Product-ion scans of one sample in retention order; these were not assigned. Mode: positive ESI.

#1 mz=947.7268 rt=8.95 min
big peaks (> 50 %): 947.7307 503.3706
mid-size peaks (10–50 %): 672.6337
small peaks (≤ 10 %): 485.3596 887.5388

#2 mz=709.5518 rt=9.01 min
big peaks (> 50 %): 709.5512
mid-size peaks (10–50 %): 686.6376
small peaks (≤ 10 %): 341.2102 369.3589 646.6383

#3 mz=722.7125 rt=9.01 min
big peaks (> 50 %): 722.7079
mid-size peaks (10–50 %): 59.0649
small peaks (≤ 10 %): 646.6431 705.4937 664.6565 646.6640 370.3600 369.3440 397.2700 580.5300

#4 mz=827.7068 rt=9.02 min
big peaks (> 50 %): 827.6992
mid-size peaks (10–50 %): 184.0736
small peaks (≤ 10 %): 571.4706 573.4894 809.6956 767.6251 441.3181 767.4747 338.3108 259.2101 809.6013 579.9439 185.0780

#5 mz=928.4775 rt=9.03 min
big peaks (> 50 %): 928.4775
mid-size peaks (10–50 %): 901.4634 870.4174
small peaks (≤ 10 %): 901.5270 675.6354 843.4172 59.0650 59.0735

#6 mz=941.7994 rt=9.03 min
big peaks (> 50 %): 941.7986
mid-size peaks (10–50 %): 184.0726
small peaks (≤ 10 %): 685.5672 938.7241 661.4705 906.7440 685.5879 938.7623 747.5929 686.6311 685.5042 399.3603 831.6337

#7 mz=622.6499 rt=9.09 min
big peaks (> 50 %): 622.6462
mid-size peaks (10–50 %): 604.6364 268.2989
small peaks (≤ 10 %): 354.3765 286.3080 338.3455 254.2910 562.3560

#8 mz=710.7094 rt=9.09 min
big peaks (> 50 %): 710.7106
mid-size peaks (10–50 %): 59.0657
small peaks (≤ 10 %): 282.2839 430.3773 652.6537 647.6481 634.6481 369.3512 177.0916 675.6263 284.2957 429.3636 665.6627

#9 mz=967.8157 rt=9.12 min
big peaks (> 50 %): 967.8152
mid-size peaks (10–50 %): 184.0734
small peaks (≤ 10 %): 685.5615 964.7047 195.0327 687.5034 907.5991 907.7010 713.6144 907.5374

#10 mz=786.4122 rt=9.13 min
big peaks (> 50 %): 786.4137
mid-size peaks (10–50 %): 184.0733
small peaks (≤ 10 %): 579.5218 207.9996 783.9863 784.0890 393.0345

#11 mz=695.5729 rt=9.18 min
big peaks (> 50 %): 580.5367
mid-size peaks (10–50 %): 327.2493
small peaks (≤ 10 %): 369.3528 309.2416 579.5304 678.5131

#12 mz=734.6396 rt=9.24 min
big peaks (> 50 %): 734.6329
mid-size peaks (10–50 %): 184.0725 369.3463
small peaks (≤ 10 %): 716.6208 609.2634 365.2137 413.3834 219.2131 699.6244 69.0479 699.3846 356.9792

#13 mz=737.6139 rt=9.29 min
big peaks (> 50 %): 702.5795
mid-size peaks (10–50 %): 579.5342 432.2877 684.5695 59.0634 464.3777 576.5120 178.9990 440.3810 180.0019 438.3625 720.5848 550.4813 522.4744 719.6100 434.2659
small peaks (≤ 10 %): 439.3850 463.3769 432.3073 369.2453 735.2604 351.2231 60.0678 369.2296 59.0789 370.3488 184.0687

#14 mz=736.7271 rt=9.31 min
big peaks (> 50 %): 736.7291 701.5732
mid-size peaks (10–50 %): 431.2879 179.0005 521.4642 59.0630 683.5737 549.4822 437.3704
small peaks (≤ 10 %): 439.3828 719.5816 660.6583 549.5114 719.5164 719.6337 700.6546 463.3776 369.3620 493.4214 718.6229 577.5328 519.4449 701.6321 685.5439 577.5132 449.2991 437.3543 175.1511

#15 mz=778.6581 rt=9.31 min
big peaks (> 50 %): 743.6194 778.6564
mid-size peaks (10–50 %): 473.3275 221.0480 725.6056 761.6296
small peaks (≤ 10 %): 713.5729 237.0419 760.6470 461.2966 731.5756 741.3339 235.0267 193.0149 491.3313 209.0123 489.3260 713.6107

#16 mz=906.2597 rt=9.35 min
big peaks (> 50 %): 906.2602
mid-size peaks (10–50 %): 429.0872 355.0707
small peaks (≤ 10 %): 341.0165 281.0485 221.0856 295.1056 503.1138 415.0376 326.9701 400.9770 489.0486 207.0334 893.7081 147.0659 835.6541 359.0397 299.0623 266.9953

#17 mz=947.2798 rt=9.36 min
big peaks (> 50 %): 947.2872
small peaks (≤ 10 %): 649.0317 59.0620

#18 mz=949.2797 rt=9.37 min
big peaks (> 50 %): 949.2849
small peaks (≤ 10 %): 755.3223 931.6257 59.0668

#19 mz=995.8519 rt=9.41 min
big peaks (> 50 %): 995.8463
mid-size peaks (10–50 %): 184.0733
small peaks (≤ 10 %): 195.0358 713.5916 935.6551 196.0404 905.6289 994.0574 783.7308 711.5793

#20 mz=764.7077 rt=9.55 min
big peaks (> 50 %): 467.4084 491.4071 575.5004 547.4707
mid-size peaks (10–50 %): 519.4391 465.3937 493.4240 579.5323 549.4869 603.5347
small peaks (≤ 10 %): 521.4564 747.6500 577.5137 263.2374 508.5019

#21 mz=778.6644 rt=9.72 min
big peaks (> 50 %): 778.6720 743.6200
mid-size peaks (10–50 %): 473.3275 221.0481 522.5234
small peaks (≤ 10 %): 761.6258 725.6129 481.4243 540.5290 577.5228 507.4421 519.4381 760.7473 561.4877 461.2971 237.0425 479.4052 193.0177 505.4230 713.5735 533.4546 575.5015 491.3385 209.0116 563.5032 731.5884 521.4512 489.3225

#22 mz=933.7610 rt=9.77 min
big peaks (> 50 %): 933.7602
small peaks (≤ 10 %): 59.0652 873.6867 848.6783 848.7069 875.7079 930.8079 599.5216 930.8936 573.4808 930.6784 873.6042

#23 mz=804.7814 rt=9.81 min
big peaks (> 50 %): 804.7740
mid-size peaks (10–50 %): 522.5217 603.5359 575.5051 505.4245 540.5355 547.4701
small peaks (≤ 10 %): 786.7634 507.4373 786.6740 531.4572 744.6107 533.4568 509.4529 745.4709 548.5376 744.6347 545.4534 559.4633 621.4845 504.5144 561.4877 519.4715 474.3335 284.2973 266.2846 589.5105 302.3035

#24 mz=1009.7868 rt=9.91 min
big peaks (> 50 %): 1009.7994
mid-size peaks (10–50 %): 924.7114 949.7191 951.7277
small peaks (≤ 10 %): 973.7264 851.6931 59.0654 949.6502 1006.5746 949.5876 973.7582 951.7790 899.7110 924.7748 623.4995 599.4947 849.6721 850.7045

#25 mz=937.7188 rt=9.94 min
big peaks (> 50 %): 937.7206
small peaks (≤ 10 %): 852.7106 920.7416 877.4315 59.0658 877.7196 621.4818

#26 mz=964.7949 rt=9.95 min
big peaks (> 50 %): 964.7937 949.7242
mid-size peaks (10–50 %): 653.5432 575.5067
small peaks (≤ 10 %): 947.7846 947.7557 645.4741 603.5416 669.4814 647.4934 627.5296 601.5176 603.5186 946.7225 667.4778 651.5445 929.7786 88.0798 625.5209 601.5444 879.6913 573.4833 575.4714 946.8397 947.8426 651.5246

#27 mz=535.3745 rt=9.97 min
big peaks (> 50 %): 535.3738
mid-size peaks (10–50 %): 197.0810
small peaks (≤ 10 %): 518.3379 119.0894 181.0854 123.1198 239.0017 269.2455 217.0169 215.1879 195.0376 182.0529 171.1166 95.0868 373.2356 163.1497 147.1144 235.0925 177.1671 161.1291

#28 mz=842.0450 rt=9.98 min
big peaks (> 50 %): 629.9913 630.0275
mid-size peaks (10–50 %): 629.0084 558.5473 393.0359 576.5067
small peaks (≤ 10 %): 265.2802

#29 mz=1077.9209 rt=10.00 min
big peaks (> 50 %): 1077.9276
mid-size peaks (10–50 %): 184.0742 925.7214
small peaks (≤ 10 %): 795.6665 623.5021 883.7169 1050.6969 645.4805 797.6804 793.6697 875.7319

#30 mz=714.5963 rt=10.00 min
big peaks (> 50 %): 369.3515 714.6046
mid-size peaks (10–50 %): 367.3366 385.3503
small peaks (≤ 10 %): 287.2758 161.1321 203.1775 135.1183 245.2289 243.2203 147.1153 173.1309 193.1980 123.1234 257.2246 175.1489

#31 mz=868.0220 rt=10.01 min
big peaks (> 50 %): 535.4777 561.4842 559.4718 585.5768
mid-size peaks (10–50 %): 601.5093 547.4643 263.2445 573.4788 573.5059 580.5321 533.4697 561.5194
small peaks (≤ 10 %): 264.2582 830.4563 198.0802 165.1490 565.5126 135.1161 337.3011

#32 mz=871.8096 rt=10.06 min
big peaks (> 50 %): 576.5056 854.7292 598.4904 574.4904 575.5027
mid-size peaks (10–50 %): 573.4874 600.5056 597.4859 572.4747 599.5020 578.5215 550.4904 836.7183 602.5211
small peaks (≤ 10 %): 261.2211 571.4714 549.4870 313.2739 577.5181 868.9901 337.2728 243.2109 262.2248 601.5187 338.2774 314.2770 626.5178 263.2376

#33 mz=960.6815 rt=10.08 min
big peaks (> 50 %): 960.6865 875.7054
mid-size peaks (10–50 %): 902.7330
small peaks (≤ 10 %): 943.7813 925.7742 632.6179 901.6578 828.6502 917.7250 902.7955 673.4914 338.2642 323.1001

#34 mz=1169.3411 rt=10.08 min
big peaks (> 50 %): 1169.3397
mid-size peaks (10–50 %): 429.0821
small peaks (≤ 10 %): 341.0208 59.0704 59.0635 355.0653

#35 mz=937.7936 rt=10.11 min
big peaks (> 50 %): 937.7899
mid-size peaks (10–50 %): 852.7092
small peaks (≤ 10 %): 59.0649 920.7603 604.5224 603.5281 602.5206 877.6198 575.4926

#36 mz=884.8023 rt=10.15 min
big peaks (> 50 %): 587.5009 599.5010 867.7379
mid-size peaks (10–50 %): 589.5156 585.4882 597.4843 601.5155 866.8278
small peaks (≤ 10 %): 603.5295 561.4835 625.5127 849.7260 575.5024 611.5027 563.5049 337.2732 261.2224 881.9971 591.5248 339.2929 263.2383 613.5195 573.4875 610.5906 604.5969 603.5620

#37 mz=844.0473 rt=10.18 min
big peaks (> 50 %): 826.7170
mid-size peaks (10–50 %): 563.4047 631.9982 841.0424 650.0297 263.2495 265.2590 151.0754
small peaks (≤ 10 %): 578.5315 299.1233 265.2728 203.1038

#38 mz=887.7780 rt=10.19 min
big peaks (> 50 %): 887.7753 575.4989 599.4993
mid-size peaks (10–50 %): 601.5144 573.4841 855.7418 577.5111 263.2368
small peaks (≤ 10 %): 313.2730 239.2354 337.2735 245.2257 59.0646 265.2505 603.5212 543.4789 872.7737 869.8383 319.2625 149.1331 175.1483 133.1028 135.1163 121.1021 123.1177 525.4612 597.6263 837.7225

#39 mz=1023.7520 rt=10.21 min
big peaks (> 50 %): 195.0359
mid-size peaks (10–50 %): 625.5143 601.5236 877.7136 599.4940 168.9835 965.7755 678.5563
small peaks (≤ 10 %): 903.7277 627.5386 339.2807 879.7412 677.5295 116.9695 879.7022 108.9221 576.5280 1006.6678 878.6999 676.5165 927.7438 623.5060 430.3722

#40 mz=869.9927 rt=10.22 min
big peaks (> 50 %): 537.4868 575.4947 561.4913 563.5084 535.4684 586.5696
mid-size peaks (10–50 %): 577.4955 265.2746 588.5913 266.2728 264.2665 589.5941 587.5884 549.4785 818.5399 549.4979 563.4815 121.1048
small peaks (≤ 10 %): 263.2583 589.4996 564.5250 547.4558 524.4766 365.3549 575.5248 313.2671

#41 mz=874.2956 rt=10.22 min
big peaks (> 50 %): 576.5047 600.5048 575.5014
mid-size peaks (10–50 %): 856.7445 599.5015 574.4885 602.5190 578.5200 573.4866
small peaks (≤ 10 %): 601.5159 577.5137 838.7348 263.2375 871.0014

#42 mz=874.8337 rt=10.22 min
big peaks (> 50 %): 577.5082 576.5048 601.5091 600.5056 857.7482 575.4978
mid-size peaks (10–50 %): 574.4896 603.5236 599.5019 579.5243 578.5213 602.5207
small peaks (≤ 10 %): 573.4866 839.7374 871.9950 263.2362 264.2400 856.7465 261.2214 262.2244 313.2740

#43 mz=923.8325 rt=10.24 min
big peaks (> 50 %): 578.5209 577.5175 906.7596 576.5053
mid-size peaks (10–50 %): 624.5053 650.5209 604.5362 575.5014 602.5201 603.5338 623.5022 626.5206 601.5172 649.5158 625.5171
small peaks (≤ 10 %): 920.8527 339.2894 622.4909 311.2366 888.7489 340.2924 313.2723 628.5364 337.2741 313.2536 312.2407 285.2217 293.2266

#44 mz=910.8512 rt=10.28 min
big peaks (> 50 %): 589.5173 577.5170 893.7557
mid-size peaks (10–50 %): 611.5024 892.8464 903.7372 637.5167 623.5004 591.5339 613.5140 625.5164 563.5027 287.2367
small peaks (≤ 10 %): 339.2906 601.5177 612.6094 299.2389 630.6162 606.6168 651.5321 313.2704 599.5043 203.1796 875.7465 269.2263 907.8795 327.2882 262.2535

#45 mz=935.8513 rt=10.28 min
big peaks (> 50 %): 935.8570
mid-size peaks (10–50 %): 917.8528 877.7285
small peaks (≤ 10 %): 916.7302 916.7580 853.7055 590.5190 845.5417 607.6248 264.2652 630.6346 853.7344 630.6033 918.7673 916.6997 875.5629 622.4889 616.5395 615.6414 613.6096 606.6237 589.5161 918.7340 875.5953 262.2512 616.5220 615.5207 591.5387

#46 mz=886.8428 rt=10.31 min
big peaks (> 50 %): 589.5178 587.5020 601.5172
mid-size peaks (10–50 %): 599.5020 869.7571
small peaks (≤ 10 %): 591.5311 613.5150 603.5323 263.2356 575.5023 883.9802 851.7457 615.5320 339.2898

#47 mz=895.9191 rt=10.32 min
big peaks (> 50 %): 589.5168 587.4998
mid-size peaks (10–50 %): 601.5166 599.5015 853.7288 830.6663 591.5258
small peaks (≤ 10 %): 603.5233 577.5204 578.5209 580.5408 575.5115 829.7108 851.7467 598.4952 627.5371 599.5377 573.4756 639.4290 579.5275 892.9580 337.2726 869.7863 263.2493 608.5753 253.2525 563.5001 892.8632

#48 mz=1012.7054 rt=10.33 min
big peaks (> 50 %): 1012.7188
mid-size peaks (10–50 %): 854.7289 954.7570 930.7480
small peaks (≤ 10 %): 927.7426 935.5364 653.5291 954.7259 853.7366 930.7944 929.7490 953.7651 927.7092 651.5266 604.5513 713.6118 935.5776 651.5520 339.2950 952.6915

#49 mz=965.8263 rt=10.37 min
big peaks (> 50 %): 965.8216 880.7419
small peaks (≤ 10 %): 59.0639 953.7515 953.7935 947.8002 603.5270 59.0733 881.1572 879.7521

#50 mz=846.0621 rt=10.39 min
big peaks (> 50 %): 264.2740 588.5959
mid-size peaks (10–50 %): 587.5782

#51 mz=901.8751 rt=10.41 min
big peaks (> 50 %): 602.5201 601.5163 604.5345
mid-size peaks (10–50 %): 603.5323 884.7750
small peaks (≤ 10 %): 866.7635 898.9373 265.2519 339.2883 263.2364 628.5345 600.6107 340.2919 576.5049

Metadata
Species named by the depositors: Homo sapiens/Rattus norvegicus
Study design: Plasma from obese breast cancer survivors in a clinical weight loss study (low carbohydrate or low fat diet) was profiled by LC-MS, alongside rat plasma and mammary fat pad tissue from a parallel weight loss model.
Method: QTOF positive mode
Title: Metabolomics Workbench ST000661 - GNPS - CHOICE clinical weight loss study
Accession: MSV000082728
